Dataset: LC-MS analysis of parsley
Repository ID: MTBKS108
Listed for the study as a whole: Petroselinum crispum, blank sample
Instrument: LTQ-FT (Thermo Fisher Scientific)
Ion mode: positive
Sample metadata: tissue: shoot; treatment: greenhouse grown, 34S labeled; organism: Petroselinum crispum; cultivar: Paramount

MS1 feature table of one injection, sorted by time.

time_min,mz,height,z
38.63,650.0384,3.1e4,-
38.67,554.2449,3.2e4,1
38.70,209.1537,3.0e4,-
38.70,526.2282,2.8e4,-
38.73,484.2757,1.0e5,1
38.73,309.1909,6.7e4,1
38.73,449.2386,3.2e4,1
38.73,317.1961,2.3e4,-
38.73,535.1088,2.1e4,-
38.73,467.2487,2.0e4,-
38.76,645.2560,5.2e4,1
38.76,741.2037,5.1e4,1
38.76,652.3579,4.1e4,1
38.76,589.2892,2.2e4,-
38.76,714.1886,2.1e4,1
38.79,404.2282,5.6e4,1
38.79,404.1554,3.7e4,1
38.79,829.2047,3.4e4,1
38.79,571.2791,3.2e4,1
38.79,526.2365,2.8e4,-
38.82,592.3545,1.0e5,1
38.82,382.2074,5.5e4,1
38.82,757.2196,3.3e4,1
38.82,365.1808,2.4e4,-
38.85,585.2524,1.1e5,1
38.85,549.1246,6.0e4,1
38.85,385.2434,4.7e4,1
38.85,547.2969,4.4e4,1
38.85,356.0966,3.2e4,1
38.85,581.5992,2.4e4,-
38.88,595.1666,7.2e4,1
38.88,372.2230,2.4e4,-
38.88,569.2784,2.3e4,-
38.91,482.2601,8.5e4,1
38.91,801.2528,3.1e4,1
38.91,538.2864,2.3e4,1
38.91,284.1705,2.2e4,-
38.94,389.2172,4.1e4,1
38.94,354.1760,4.0e4,1
38.94,581.6265,3.2e4,-
38.94,522.2188,2.9e4,1
38.94,613.9395,2.1e4,-
38.94,480.4771,2.0e4,-
38.98,450.1974,2.9e4,-
38.98,613.9267,2.0e4,-
39.01,451.1238,3.0e4,1
39.04,344.1736,9.7e4,1
39.04,566.2086,3.5e4,-
39.04,456.2442,2.7e4,-
39.07,638.3598,1.0e5,1
39.07,372.2049,6.1e4,1
39.07,309.1364,2.6e4,-
39.07,536.1978,2.1e4,-
39.10,464.1388,6.9e4,1
39.10,521.2596,4.0e4,1
39.10,561.2182,4.0e4,1
39.10,462.1430,4.0e4,1
39.10,582.2760,3.0e4,1
39.13,726.4124,8.4e4,1
39.13,460.3118,6.0e4,1
39.13,665.3749,4.0e4,1
39.13,661.3074,3.8e4,1
39.13,536.2736,3.1e4,1
39.16,453.2098,3.6e4,1
39.16,391.2844,2.1e4,-
39.16,997.2984,2.1e4,1
39.19,483.2801,6.9e4,1
39.19,371.2276,3.1e4,1
39.19,315.1802,2.6e4,-
39.19,325.1394,2.2e4,-
39.22,581.6147,2.7e4,-
39.22,527.2533,2.7e4,1
39.22,491.2125,2.2e4,1
39.26,430.2285,2.7e4,1
39.26,622.2743,2.2e4,1
39.29,556.2394,3.9e4,1
39.29,650.0064,2.4e4,-
39.33,521.2020,3.7e4,1
39.36,714.1882,3.5e4,1
39.36,1393.3205,2.1e4,1
39.40,422.2023,3.7e4,-
39.40,526.2159,2.2e4,-
39.43,859.2153,8.1e4,1
39.43,790.4235,7.7e4,1
39.43,432.2596,6.3e4,1
39.43,387.1951,5.0e4,1
39.43,813.2095,4.2e4,1
39.43,595.1666,3.9e4,1
39.43,562.2710,3.2e4,-
39.43,369.1911,2.8e4,1
39.43,526.2118,2.8e4,-
39.43,387.2080,2.6e4,1
39.47,404.2282,7.7e4,1
39.47,648.2870,5.6e4,1
39.47,581.6122,2.5e4,-
39.47,526.2233,2.5e4,-
39.47,650.0359,2.2e4,-
39.50,414.2335,8.2e4,1
39.50,631.2606,7.4e4,1
39.50,613.2497,5.9e4,1
39.50,866.4394,5.9e4,1
39.50,786.4127,4.6e4,1
39.50,519.2441,3.5e4,1
39.50,472.2392,2.2e4,-
39.50,442.2651,2.1e4,-
39.53,509.2232,1.1e5,1
39.53,681.1668,6.4e4,1
39.53,445.2072,3.8e4,1
39.53,546.2186,3.1e4,1
39.53,483.1977,2.8e4,1
39.53,339.0923,2.8e4,1
39.53,410.1659,2.2e4,-
39.53,480.4488,2.1e4,-
39.57,389.2171,2.8e4,-
39.57,526.2051,2.8e4,-
39.57,581.5935,2.8e4,-
39.57,465.2334,2.6e4,-
39.60,550.3439,9.9e4,1
39.60,625.1771,5.3e4,1
39.63,479.2127,5.7e4,1
39.63,565.1195,3.4e4,1
39.63,615.3047,2.7e4,1
39.63,569.2811,2.6e4,-
39.66,549.1244,4.0e4,1
39.66,425.0926,3.7e4,1
39.66,374.2120,2.0e4,1
39.69,379.1760,4.0e4,-
39.69,499.2389,3.1e4,1
39.69,526.1977,2.4e4,-
39.69,581.5859,2.3e4,-
39.72,395.1499,4.8e4,1
39.72,571.2234,2.2e4,-
39.75,478.2286,3.4e4,1
39.75,701.2658,2.5e4,1
39.78,496.2393,4.8e4,1
39.78,500.1766,3.8e4,1
39.78,451.2152,3.5e4,1
39.78,517.2031,2.7e4,1
39.78,650.0275,2.3e4,-
39.81,581.6086,2.4e4,-
39.84,526.2193,2.2e4,-
39.87,314.2174,6.8e4,1
39.87,714.2608,5.0e4,1
39.87,429.2696,4.2e4,1
39.87,591.3229,3.5e4,1
39.87,538.1759,2.5e4,1
39.87,297.1909,2.1e4,-
39.90,636.3807,5.6e4,1
39.90,629.2786,3.5e4,1
39.94,340.1027,3.5e4,1
39.94,770.4387,2.5e4,1
39.94,613.8973,2.0e4,-
39.97,352.1603,7.8e4,-
39.97,339.0923,2.1e4,1
40.01,522.2184,8.3e4,1
40.01,441.2331,4.0e4,1
40.01,485.1288,3.0e4,1
40.01,681.1667,3.0e4,1
40.04,406.2436,9.2e4,1
40.04,565.1193,4.0e4,-
40.04,459.6978,3.3e4,2
40.04,340.1027,3.1e4,1
40.04,526.1881,2.8e4,-
40.04,581.5748,2.7e4,-
40.08,682.3861,4.7e4,1
40.08,517.2283,3.9e4,1
40.08,431.1549,2.4e4,1
40.08,528.2653,2.1e4,-
40.11,526.2286,7.0e4,1
40.11,631.2603,5.4e4,1
40.11,443.2978,3.3e4,-
40.11,613.2491,2.1e4,1
40.14,404.2281,2.7e4,1
40.14,946.4874,2.5e4,1
40.17,447.2226,4.4e4,1
40.17,416.2491,3.9e4,1
40.20,783.1623,7.4e4,1
40.24,400.2178,9.9e4,1
40.27,504.3382,6.3e4,1
40.27,497.2361,5.8e4,1
40.30,813.2092,4.2e4,1
40.30,353.1620,2.1e4,-
40.34,398.2022,5.1e4,1
40.34,508.2028,3.3e4,1
40.34,666.2609,2.1e4,1
40.37,499.2387,7.1e4,1
40.37,621.1817,5.5e4,1
40.37,627.1562,4.5e4,1
40.37,522.1823,3.6e4,1
40.37,353.1627,2.8e4,-
40.37,390.1395,2.6e4,1
40.41,416.2311,9.5e4,1
40.41,571.2237,9.3e4,1
40.41,384.2228,5.8e4,1
40.41,409.1292,2.2e4,1
40.41,659.3310,2.1e4,-
40.44,588.2500,5.0e4,1
40.44,341.1383,3.6e4,-
40.44,503.1915,2.3e4,1
40.47,404.1188,5.3e4,1
